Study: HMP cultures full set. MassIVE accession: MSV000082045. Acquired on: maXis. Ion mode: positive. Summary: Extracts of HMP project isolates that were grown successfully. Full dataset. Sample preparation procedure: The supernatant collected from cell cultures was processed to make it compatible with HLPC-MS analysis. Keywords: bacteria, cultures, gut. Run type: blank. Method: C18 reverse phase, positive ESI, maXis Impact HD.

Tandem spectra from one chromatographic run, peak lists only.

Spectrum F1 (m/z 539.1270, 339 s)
225.040:100.0 223.062:91.0 207.032:71.0 299.055:51.0 281.051:40.4 355.070:38.4 227.025:30.6 226.043:27.1 283.033:24.7 209.009:24.3 300.067:22.0 224.066:20.8 191.000:19.2 498.495:16.1 357.081:15.7 507.498:14.1 210.012:12.5 504.103:12.5.

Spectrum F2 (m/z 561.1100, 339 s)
561.112:100.0 454.440:3.6 155.928:3.0 559.128:2.9 559.153:2.8 324.306:2.7 399.041:2.6 336.796:2.4 542.233:2.4 345.977:2.4 439.725:2.4 80.942:2.3 245.925:2.3 368.350:2.3 114.028:2.1 315.031:2.1 372.864:2.1 379.888:2.1.

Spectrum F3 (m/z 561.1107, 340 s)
561.107:100.0 559.124:17.9 237.954:10.0 230.012:8.8 479.584:7.3 311.906:7.0 243.044:6.5 301.057:6.5 342.856:6.5 203.992:6.2 299.173:6.2 404.876:6.2 249.883:5.9 307.872:5.9 491.840:5.9 488.910:5.6 406.828:5.3 414.057:5.3.

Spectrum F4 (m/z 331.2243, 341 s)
331.225:100.0 233.032:9.6 257.061:9.2 238.221:8.5 155.105:8.2 174.901:8.2 219.091:7.8 285.025:7.8 320.022:7.8 287.038:7.5 329.169:7.5 240.026:7.2 240.995:7.2 80.944:6.8 223.124:6.8 291.130:6.5 329.062:6.5 194.975:6.1.

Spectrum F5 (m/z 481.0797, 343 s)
75.025:100.0 215.091:76.5 153.072:72.9 135.061:68.5 405.009:49.3 342.997:46.7 386.994:46.2 421.046:32.4 388.006:30.7 423.022:28.9 361.003:24.0 403.029:24.0 155.074:20.0 407.002:19.6 93.037:19.1 344.976:18.2 363.988:18.2 171.084:17.3.

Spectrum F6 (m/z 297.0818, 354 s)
283.031:100.0 281.050:75.2 266.999:73.2 225.041:68.8 209.013:29.0 265.019:28.2 282.050:23.2 284.026:22.0 248.987:21.7 191.001:21.5 267.998:20.6 91.055:17.9 207.029:17.9 227.021:17.2 229.002:17.0 251.041:16.7 226.040:15.7 252.041:15.1.

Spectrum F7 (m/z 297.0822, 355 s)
267.001:100.0 283.032:92.9 281.051:89.6 225.042:57.7 209.011:52.8 248.991:45.0 265.021:44.4 282.049:27.3 191.003:23.8 268.000:23.8 284.034:20.0 207.031:18.9 226.044:17.3 227.019:15.6 285.027:14.0 210.999:13.1 223.025:12.8 268.998:12.8.

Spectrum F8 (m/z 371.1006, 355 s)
355.069:100.0 285.008:83.1 356.068:37.3 267.001:36.0 91.059:27.1 299.060:25.5 268.980:23.0 286.011:20.9 357.067:20.0 283.025:13.1 287.005:12.4 281.049:10.1 149.044:9.0 92.057:6.9 167.058:6.5 214.980:6.3 250.963:6.0 300.054:5.9.

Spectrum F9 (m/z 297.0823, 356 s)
281.050:100.0 267.000:90.6 283.030:72.0 225.041:49.9 265.020:44.7 209.015:40.0 227.026:26.6 190.998:25.4 205.017:22.6 284.035:22.1 196.975:17.9 229.001:16.0 207.027:14.4 228.024:12.7 160.952:11.5 282.050:11.1 226.045:10.8 266.023:10.8.

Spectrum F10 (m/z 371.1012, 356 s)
355.068:100.0 285.011:81.3 356.071:37.4 286.011:25.4 268.979:23.3 299.064:20.0 287.010:16.3 267.001:15.9 91.058:15.4 357.072:14.3 303.020:12.2 169.032:12.0 281.052:10.2 270.972:10.0 283.033:10.0 149.045:9.6 195.955:9.4 268.000:8.5.

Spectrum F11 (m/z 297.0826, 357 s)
281.048:100.0 225.042:93.4 266.997:88.7 265.017:50.3 209.013:49.0 227.031:42.4 283.029:41.7 269.003:32.4 223.030:29.2 248.989:29.2 91.057:21.2 183.171:19.2 200.102:19.2 213.919:18.5 238.081:18.5 293.017:18.5 193.861:17.9 219.859:17.9.

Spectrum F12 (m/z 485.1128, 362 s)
485.115:100.0 380.304:2.9 299.079:2.9 227.018:2.7 320.149:1.9 273.923:1.9 205.917:1.8 283.029:1.8 175.021:1.7 229.057:1.7 481.818:1.6 221.011:1.5 365.840:1.5 385.264:1.5 423.201:1.5 119.085:1.5 190.020:1.5 225.063:1.5.

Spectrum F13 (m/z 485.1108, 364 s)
485.115:100.0 381.358:3.6 113.097:3.5 187.033:3.3 270.962:3.3 409.021:3.2 332.225:3.1 483.342:2.7 482.017:2.6 125.027:2.5 167.055:2.5 174.899:2.5 409.048:2.5 436.193:2.5 248.987:2.4 302.039:2.4 423.186:2.4 102.057:2.3.

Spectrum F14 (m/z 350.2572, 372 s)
231.143:100.0 350.256:85.5 313.206:43.9 112.028:40.5 295.197:30.1 149.015:28.9 223.046:27.7 240.151:24.3 95.091:20.8 104.028:20.8 239.226:20.8 275.118:17.3 293.158:17.3 85.100:16.2 313.277:15.6 114.956:15.0 331.221:15.0 194.905:14.5.

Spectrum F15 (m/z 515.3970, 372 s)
350.259:100.0 350.759:54.0 313.203:10.8 112.030:9.0 401.718:7.5 369.235:6.7 131.007:6.4 387.240:6.1 149.010:5.7 331.218:5.3 121.026:4.8 351.244:4.2 231.139:4.1 352.263:4.1 359.226:4.1 223.047:3.8 385.140:3.7 459.707:3.7.

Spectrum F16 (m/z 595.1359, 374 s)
299.061:100.0 225.044:65.5 355.070:62.3 300.061:32.4 281.051:31.6 356.067:30.9 223.064:30.6 297.084:30.2 285.015:14.9 266.997:13.5 283.029:12.5 301.064:12.3 298.087:9.6 268.984:9.4 268.005:9.0 357.072:8.6 208.031:7.7 207.030:6.5.

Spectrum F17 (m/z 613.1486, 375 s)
299.062:100.0 355.067:67.2 225.042:60.7 223.064:53.2 297.084:44.0 285.007:25.0 356.068:20.2 267.000:20.0 300.062:19.9 281.055:19.5 207.032:18.6 371.097:13.9 226.044:12.3 283.031:12.1 298.077:11.1 357.072:11.1 301.061:10.7 227.022:9.5.

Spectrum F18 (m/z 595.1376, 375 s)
299.061:100.0 355.071:71.7 225.043:46.5 223.062:31.3 300.064:28.1 266.999:17.4 207.032:16.7 281.052:16.2 297.085:15.7 356.073:15.4 285.008:13.8 191.000:12.2 226.042:12.0 301.058:11.6 227.024:11.2 283.027:10.8 371.104:10.3 357.070:10.0.

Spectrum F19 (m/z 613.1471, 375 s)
299.062:100.0 225.042:70.7 223.063:59.8 355.070:58.8 300.061:36.8 356.073:32.8 297.083:28.2 207.032:26.2 371.101:24.7 285.011:22.1 226.043:21.7 283.029:20.1 301.057:17.9 209.011:15.8 357.066:14.7 227.029:14.2 267.002:12.5 281.052:10.9.

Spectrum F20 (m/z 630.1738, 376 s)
299.061:100.0 223.064:85.9 225.042:66.6 301.062:45.7 226.047:41.6 297.081:39.9 355.070:39.9 207.034:38.9 300.060:31.0 372.105:23.6 281.048:22.6 283.028:19.6 371.101:19.0 356.072:17.4 285.008:15.5 267.003:14.7 341.015:14.4 429.102:13.9.

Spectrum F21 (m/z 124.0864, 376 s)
124.088:100.0.

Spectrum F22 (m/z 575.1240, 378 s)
575.127:100.0 573.168:26.8 207.033:14.5 225.047:10.4 263.971:10.1 358.995:9.8 493.997:9.8 300.910:8.5 315.869:7.9 421.326:7.6 443.779:7.6 507.988:7.6 472.837:7.3 336.940:6.9 344.172:6.9 459.874:6.9 352.093:6.6 309.986:6.3.

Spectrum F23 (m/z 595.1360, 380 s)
299.060:100.0 225.039:67.5 223.063:56.0 355.072:40.4 281.049:39.8 297.083:37.0 301.060:33.7 300.057:29.8 282.050:25.6 227.041:25.3 226.044:22.6 356.073:17.2 298.081:16.6 225.072:13.9 285.008:13.5 267.002:12.6 302.064:12.6 268.005:11.7.

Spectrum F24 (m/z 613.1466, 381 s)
355.069:100.0 299.061:46.5 356.070:30.5 223.063:28.1 297.083:23.2 225.044:21.0 285.010:13.1 300.065:12.4 266.999:11.8 281.051:11.7 357.068:10.2 371.104:8.9 373.080:7.1 209.011:7.0 429.090:6.4 207.029:5.9 283.031:5.5 224.062:4.5.

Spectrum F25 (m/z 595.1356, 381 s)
299.062:100.0 225.044:45.4 281.051:35.0 355.071:33.9 300.061:30.9 207.034:18.2 285.010:17.9 223.064:17.1 297.083:16.3 226.044:15.4 356.074:13.7 355.038:13.2 209.014:12.4 266.998:11.6 191.000:10.7 248.982:10.5 282.055:10.2 208.034:9.6.

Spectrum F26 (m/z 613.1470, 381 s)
355.069:100.0 299.062:57.9 223.063:51.0 225.042:32.9 297.083:24.9 356.071:22.7 281.049:16.7 357.069:15.5 300.059:14.1 285.013:13.2 429.089:11.1 373.081:8.7 268.980:7.8 371.092:7.6 207.032:7.1 267.001:7.1 301.062:6.9 298.081:6.3.

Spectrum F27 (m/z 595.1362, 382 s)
299.062:100.0 355.072:69.3 297.082:53.4 223.062:46.1 266.999:32.3 225.045:30.7 300.064:28.8 207.036:25.3 356.069:24.8 226.043:17.8 224.070:16.2 209.016:15.1 281.049:14.8 298.086:14.3 179.000:13.5 190.997:12.1 265.026:10.5 371.098:10.0.

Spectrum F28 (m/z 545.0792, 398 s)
545.076:100.0 338.195:19.1 402.443:5.8 498.501:5.8 340.832:5.6 542.211:5.4 189.140:5.0 208.035:5.0 397.896:5.0 469.509:5.0 124.962:4.8 155.881:4.8 197.128:4.8 401.993:4.8 531.451:4.6 148.110:4.4 225.031:4.4 314.934:4.4.

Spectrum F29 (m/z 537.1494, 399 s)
355.070:100.0 371.102:82.7 225.043:69.9 223.063:58.1 299.063:56.3 285.008:36.4 356.071:35.4 207.033:25.5 266.999:25.3 372.102:23.2 209.012:21.3 373.099:18.9 226.043:17.3 357.067:16.8 281.051:16.4 224.065:14.6 300.061:14.5 227.023:14.4.

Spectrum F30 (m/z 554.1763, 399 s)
355.068:100.0 225.044:97.9 371.101:91.1 223.063:86.6 299.062:77.7 207.032:38.2 285.008:35.6 266.999:31.2 372.101:27.7 300.061:25.1 281.051:24.6 356.068:24.6 209.012:23.9 283.034:22.4 373.101:22.1 297.081:20.0 357.067:18.6 226.040:14.6.

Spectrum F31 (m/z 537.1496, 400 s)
355.070:100.0 225.043:79.0 371.102:68.8 223.064:50.0 299.062:48.0 285.010:39.7 266.999:30.6 356.070:27.6 207.032:24.9 372.103:21.2 281.051:17.7 209.012:17.6 357.068:16.5 268.979:14.7 373.096:14.3 226.043:14.0 300.061:12.1 191.001:12.0.

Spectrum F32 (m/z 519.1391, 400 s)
299.062:100.0 149.044:35.1 167.055:34.9 415.035:32.1 300.061:25.2 281.052:17.8 344.976:15.7 283.030:15.0 301.059:11.9 416.036:11.5 147.066:11.3 359.030:11.2 266.999:10.3 239.095:10.2 225.044:9.8 345.976:6.4 91.057:6.2 265.020:5.7.

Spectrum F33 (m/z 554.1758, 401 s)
225.043:100.0 223.063:82.6 371.101:81.2 355.069:73.4 299.062:57.4 285.010:32.3 207.032:30.8 372.102:25.0 266.999:24.6 356.070:23.0 281.051:22.9 297.081:19.9 209.012:19.0 226.043:18.6 224.065:18.0 300.062:16.1 288.051:14.2 191.001:13.9.

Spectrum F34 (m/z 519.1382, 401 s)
299.062:100.0 167.055:37.5 149.045:34.8 415.037:30.8 300.061:26.1 281.051:24.2 344.978:19.3 225.043:16.9 147.066:14.7 283.032:14.5 239.094:11.9 301.060:11.5 266.999:10.8 359.028:10.1 416.036:9.2 265.019:8.2 223.064:8.0 282.050:7.3.

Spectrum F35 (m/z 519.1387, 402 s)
299.061:100.0 167.055:36.2 149.044:32.5 415.036:29.4 300.063:24.0 281.052:21.4 344.975:20.2 301.059:12.9 359.028:11.3 283.032:10.3 416.039:10.2 225.041:9.5 147.065:9.1 266.998:8.1 239.095:7.3 282.049:7.1 417.032:6.6 207.031:6.2.

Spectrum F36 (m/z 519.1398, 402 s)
299.062:100.0 415.037:40.2 149.045:39.2 167.055:32.0 300.065:25.8 344.977:23.6 281.051:19.4 301.060:17.4 239.095:14.6 416.037:14.6 147.067:13.0 150.047:10.9 266.997:10.5 168.060:10.4 359.030:10.2 283.030:9.2 225.046:7.9 223.062:6.8.

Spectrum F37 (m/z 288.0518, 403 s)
288.055:100.0 225.041:47.1 227.024:35.7 243.002:24.3 206.983:22.8 251.040:20.2 281.027:20.2 150.049:17.7 261.036:15.8 223.015:13.6 266.999:13.6 129.005:13.2 205.005:13.2 229.004:12.9 242.026:12.9 100.072:12.1 284.993:12.1 196.969:11.8.

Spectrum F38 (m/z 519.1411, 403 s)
299.060:100.0 167.057:54.6 225.040:30.8 283.039:30.8 150.046:23.9 344.977:23.5 281.050:19.4 266.999:18.2 301.058:17.4 223.063:16.6 359.032:15.0 345.974:14.6 248.826:14.2 314.918:13.8 415.033:13.8 75.024:13.4 149.043:13.4 162.010:12.5.

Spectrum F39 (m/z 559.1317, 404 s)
559.133:100.0 225.058:1.3 301.069:1.3 300.068:1.2 227.034:1.2 373.102:1.0 297.079:1.0 372.115:0.9 267.007:0.7 208.032:0.7 223.061:0.7 374.095:0.7 557.168:0.7 226.041:0.5 210.011:0.5 265.033:0.5 355.066:0.5.

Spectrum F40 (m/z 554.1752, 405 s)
225.045:100.0 371.101:80.8 223.061:67.7 299.059:60.6 355.066:53.5 227.046:30.8 209.006:30.3 297.082:30.3 301.060:28.8 190.998:27.3 207.037:26.8 356.072:26.8 373.102:26.8 285.000:26.3 208.037:22.2 281.052:19.7 283.032:19.7 527.971:17.7.

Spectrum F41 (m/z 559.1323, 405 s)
559.132:100.0 357.068:2.6 225.062:2.4 225.043:1.6 301.074:1.4 224.069:1.2 373.096:1.1 207.029:1.0 227.041:1.0 557.150:1.0 452.240:1.0 371.115:0.9 223.043:0.9 287.009:0.9 148.958:0.8 355.064:0.8 374.096:0.8 139.895:0.8.

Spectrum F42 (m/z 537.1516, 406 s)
355.070:100.0 371.104:93.8 225.043:56.3 223.063:49.6 299.060:37.4 285.013:37.2 356.066:32.0 266.995:28.3 372.106:28.1 226.042:26.8 359.030:21.8 373.097:20.5 281.051:19.2 357.066:15.9 190.998:12.6 224.056:12.5 300.068:12.1 429.096:12.1.

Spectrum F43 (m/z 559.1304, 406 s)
559.132:100.0 225.049:2.2 223.066:2.0 91.059:1.5 227.039:1.4 211.015:1.4 357.065:1.4 344.981:1.3 373.112:1.3 249.842:1.3 298.088:1.2 139.895:1.1 402.967:1.0 357.041:0.9 460.262:0.9 97.066:0.9 225.006:0.9 297.085:0.9.

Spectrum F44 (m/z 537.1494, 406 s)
355.071:100.0 371.100:47.7 225.041:45.0 299.063:30.4 285.010:27.4 356.069:27.4 372.102:27.1 223.061:22.0 207.033:20.6 357.070:20.0 224.067:16.5 209.013:14.8 267.001:14.8 373.092:13.5 301.063:12.0 283.048:9.9 297.086:9.4 429.091:8.7.

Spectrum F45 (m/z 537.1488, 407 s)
355.073:100.0 299.064:93.9 371.099:79.0 223.061:53.8 266.998:51.9 225.042:50.0 356.064:45.8 268.972:42.1 285.012:40.2 207.026:36.0 300.064:26.6 281.046:25.7 224.060:22.9 227.019:22.9 357.063:22.4 209.035:22.0 374.095:21.0 191.000:20.1.

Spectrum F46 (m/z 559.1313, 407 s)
559.131:100.0 357.068:3.1 225.045:2.5 215.087:1.7 301.052:1.7 287.005:1.5 498.804:1.5 180.962:1.4 266.996:1.4 209.025:1.4 268.977:1.4 299.073:1.4 221.044:1.2 331.956:1.2 445.040:1.2 149.046:1.1 227.036:1.1 90.979:0.9.

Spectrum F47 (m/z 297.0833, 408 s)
225.045:100.0 267.002:71.1 265.022:68.8 283.031:67.0 281.053:59.5 248.986:57.8 282.053:42.8 193.025:31.8 257.244:26.6 191.005:25.4 226.045:23.1 209.007:22.0 268.003:22.0 227.019:20.8 132.043:16.8 260.030:16.8 284.031:16.8 107.086:15.0.

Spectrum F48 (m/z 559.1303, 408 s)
559.132:100.0 223.059:2.2 225.038:1.8 142.991:1.4 278.141:1.2 289.038:1.2 344.964:1.2 119.073:1.1 286.006:1.1 304.065:1.1 225.068:1.1 418.990:1.1 89.039:1.0 209.040:1.0 224.060:1.0 239.025:1.0 467.398:1.0 554.391:1.0.

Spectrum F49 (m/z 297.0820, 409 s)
281.050:100.0 283.031:88.9 266.999:54.0 225.041:52.5 265.020:48.9 191.003:32.7 268.013:28.8 205.014:27.0 295.150:27.0 248.985:20.5 228.999:18.3 91.056:18.0 209.013:17.6 210.993:16.9 226.042:16.9 257.186:16.9 279.976:15.8 192.002:15.5.

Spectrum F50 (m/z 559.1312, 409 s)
559.131:100.0 357.066:3.7 476.164:2.1 495.814:1.6 266.026:1.6 225.075:1.5 357.012:1.4 418.996:1.4 421.947:1.4 223.065:1.3 402.955:1.3 381.293:1.2 554.099:1.2 230.070:1.2 135.061:1.1 227.036:1.0 282.050:1.0 344.970:1.0.

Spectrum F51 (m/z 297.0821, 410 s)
283.030:100.0 281.050:73.6 266.998:58.6 283.058:35.7 209.010:28.2 285.032:28.2 225.048:25.6 297.085:19.4 179.008:18.9 268.004:18.5 265.022:15.9 227.033:15.4 282.055:15.4 182.125:14.5 211.104:14.5 91.049:13.7 177.001:13.7 233.909:13.2.

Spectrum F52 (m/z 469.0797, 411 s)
469.081:100.0 211.007:7.7 99.078:6.3 371.171:6.1 209.008:5.9 424.953:5.5 224.070:5.3 252.026:5.3 215.985:5.1 316.978:5.1 82.942:4.7 160.905:4.7 184.931:4.7 338.996:4.7 359.897:4.5 225.067:4.3 151.039:4.1 194.942:3.9.

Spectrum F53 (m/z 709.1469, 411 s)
709.149:100.0 357.071:8.2 371.105:6.2 431.088:4.9 355.064:4.1 188.890:3.8 225.063:3.3 283.047:3.3 693.969:3.3 358.072:3.1 149.979:2.9 163.972:2.9 227.045:2.8 287.084:2.8 226.037:2.7 402.017:2.7 421.994:2.7 399.272:2.6.

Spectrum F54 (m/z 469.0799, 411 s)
469.080:100.0 233.124:6.0 400.944:5.0 430.783:5.0 145.098:4.8 355.944:4.1 187.899:3.7 259.998:3.7 345.989:3.7 431.092:3.7 223.065:3.5 225.028:3.5 230.000:3.5 244.055:3.5 293.153:3.3 454.778:3.3 318.155:3.1 209.030:2.9.

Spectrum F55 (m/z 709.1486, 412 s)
709.149:100.0 371.102:9.0 284.033:6.6 293.159:5.9 300.058:5.9 466.980:5.4 707.208:5.2 639.922:5.0 541.844:4.8 556.982:4.8 440.901:4.7 184.890:4.5 138.909:4.3 347.263:4.3 369.799:4.3 450.796:4.3 384.740:4.1 167.043:4.0.

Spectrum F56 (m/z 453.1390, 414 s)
453.138:100.0 277.916:12.5 404.911:11.4 288.101:10.7 76.046:9.9 186.936:9.9 363.023:9.9 270.754:9.6 91.054:9.2 388.897:8.5 451.125:8.1 361.223:7.4 382.868:7.4 432.087:6.6 207.996:6.2 218.968:6.2 451.232:6.2 230.873:5.9.

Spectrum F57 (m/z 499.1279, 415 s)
499.128:100.0 225.059:3.9 497.226:3.3 87.978:3.1 431.071:2.7 220.905:2.5 454.815:2.5 301.072:2.4 395.728:2.3 485.306:2.3 275.055:2.1 211.027:2.0 215.997:2.0 237.850:2.0 420.972:2.0 193.848:1.9 239.077:1.9 356.092:1.9.

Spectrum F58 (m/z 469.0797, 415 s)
469.078:100.0 162.970:3.8 218.873:3.8 117.961:3.6 265.900:3.6 467.164:3.5 151.029:3.0 213.035:2.9 421.236:2.9 159.082:2.6 201.869:2.6 432.105:2.6 307.101:2.3 436.018:2.2 459.803:2.0 202.895:1.7 273.949:1.6.

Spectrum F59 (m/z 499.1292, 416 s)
499.128:100.0 431.087:2.3 227.040:2.1 209.038:1.4 237.082:1.2 361.025:1.2 342.314:1.1 404.942:1.0 238.085:0.9 192.970:0.8 225.039:0.8 243.991:0.7 357.061:0.7 421.994:0.7 497.125:0.7 197.017:0.7 402.879:0.7 301.058:0.6.

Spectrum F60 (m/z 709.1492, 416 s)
709.147:100.0 225.046:3.8 223.064:2.9 226.043:2.3 299.062:2.2 357.071:1.9 224.062:1.9 356.065:1.8 371.098:1.7 285.021:1.6 355.063:1.6 373.098:1.6 372.109:1.5 431.083:1.3 209.031:1.3 285.001:1.2 227.036:1.2 430.084:1.2.

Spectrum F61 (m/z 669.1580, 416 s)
355.070:100.0 225.042:61.2 299.063:59.0 285.009:40.4 371.100:38.4 223.064:34.0 372.102:28.7 356.070:23.4 281.051:19.8 297.085:19.4 373.099:17.7 300.065:16.3 149.046:14.8 266.998:13.6 430.092:13.1 429.088:12.4 207.032:11.8 265.018:10.8.

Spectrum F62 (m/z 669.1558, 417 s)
355.070:100.0 299.062:56.4 225.042:47.5 371.103:42.7 285.010:32.3 223.065:26.1 266.999:25.0 356.069:24.0 297.085:19.6 281.050:18.8 357.068:18.6 372.103:17.6 207.033:16.0 300.063:13.5 301.060:10.2 268.983:10.0 373.101:9.1 359.024:8.7.

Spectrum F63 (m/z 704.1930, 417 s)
225.042:100.0 223.063:98.5 355.071:85.2 371.101:82.6 299.062:79.6 429.090:49.4 285.010:41.3 356.072:32.8 297.084:31.9 359.029:29.8 372.104:29.0 281.052:28.5 430.087:25.4 207.033:21.8 224.065:20.4 373.094:15.5 266.996:15.4 226.041:13.4.

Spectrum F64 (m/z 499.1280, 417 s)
499.130:100.0 225.038:12.4 431.065:12.1 111.069:10.4 97.102:9.4 237.082:9.4 360.241:9.4 327.054:8.8 378.272:8.8 111.116:8.5 189.005:8.1 231.018:7.5 268.956:7.5 167.128:7.2 415.292:6.8 80.946:6.5 320.035:6.5 222.027:6.2.

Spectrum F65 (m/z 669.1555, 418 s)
355.069:100.0 299.061:59.1 225.043:50.3 371.103:50.2 356.069:40.8 223.063:35.4 285.011:28.6 281.051:27.5 267.000:25.6 207.033:21.2 297.085:17.5 301.061:17.4 372.101:16.7 300.064:16.5 357.064:14.1 359.027:13.6 282.052:12.3 209.012:11.9.

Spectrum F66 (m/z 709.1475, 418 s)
709.147:100.0 225.043:2.7 381.301:1.9 355.072:1.7 223.064:1.6 224.064:1.6 301.059:1.6 357.068:1.6 268.995:1.6 227.038:1.3 302.065:1.2 431.079:1.2 226.047:1.1 373.102:1.1 288.008:1.1 299.077:1.0 356.069:1.0 374.104:0.9.

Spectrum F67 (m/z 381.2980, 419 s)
381.301:100.0 240.160:11.7 125.034:11.1 249.062:11.1 117.070:9.4 248.989:8.8 179.108:6.8 237.113:6.8 295.004:6.8 283.017:6.5 207.026:6.2 242.849:6.2 196.077:5.9 159.117:5.5 244.936:5.2 345.807:5.2.

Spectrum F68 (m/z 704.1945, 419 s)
355.071:100.0 223.066:79.1 281.050:58.3 283.028:52.5 371.092:43.7 226.038:34.2 429.092:33.5 80.948:32.9 356.066:32.9 225.042:29.1 167.054:28.5 359.020:26.0 300.067:23.4 530.990:23.4 282.045:22.2 355.891:22.2 248.990:20.9 267.000:20.3.

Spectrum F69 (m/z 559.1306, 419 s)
559.128:100.0 301.055:6.2 371.123:5.6 557.147:5.1 290.008:5.0 403.972:4.5 353.937:4.1 355.066:4.1 557.200:3.8 268.013:3.6 350.968:3.6 462.703:3.6 556.204:3.6 192.003:3.5 300.069:3.5 461.043:3.3 480.717:3.3 174.073:3.2.

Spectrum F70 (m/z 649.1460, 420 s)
649.147:100.0 647.192:7.3 301.057:6.9 299.062:6.0 300.062:5.7 267.001:5.6 348.937:5.3 198.883:5.0 456.700:5.0 287.017:4.5 355.072:4.4 645.028:4.4 175.902:4.2 225.041:4.2 267.116:4.1 263.079:3.8 227.029:3.6 356.066:3.6.

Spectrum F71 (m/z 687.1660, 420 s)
355.069:100.0 223.063:53.2 371.100:44.0 299.061:40.6 225.041:34.6 356.072:33.0 285.009:29.2 429.086:24.2 357.069:16.0 297.083:15.3 372.102:14.4 224.064:13.4 281.051:12.6 300.061:11.0 207.032:10.2 373.088:9.2 359.024:8.5 430.091:7.7.

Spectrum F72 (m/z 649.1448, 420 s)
649.147:100.0 300.078:6.1 647.172:5.4 75.024:5.2 415.042:5.2 268.985:5.0 346.960:5.0 223.065:4.3 299.052:4.3 611.013:4.3 435.033:4.1 509.052:4.1 541.744:4.1 233.117:3.9 297.084:3.9 224.062:3.4 236.170:3.4 254.168:3.4.

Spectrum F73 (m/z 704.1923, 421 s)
355.068:100.0 299.062:59.3 223.063:56.8 356.069:53.4 371.100:52.6 225.041:42.4 285.009:41.1 372.097:26.3 357.070:24.5 207.031:22.9 429.089:22.9 266.996:19.8 281.048:18.8 373.082:15.7 286.010:13.8 300.061:12.4 224.067:11.6 209.010:11.5.

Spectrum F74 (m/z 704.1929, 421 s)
355.071:100.0 223.061:86.0 371.100:58.3 299.061:52.7 225.043:51.6 429.094:40.9 356.069:30.5 285.008:27.7 372.103:23.2 266.996:23.0 297.084:22.6 149.042:21.1 373.099:20.4 286.011:18.7 300.060:18.5 357.071:17.4 227.048:14.6 445.106:13.3.
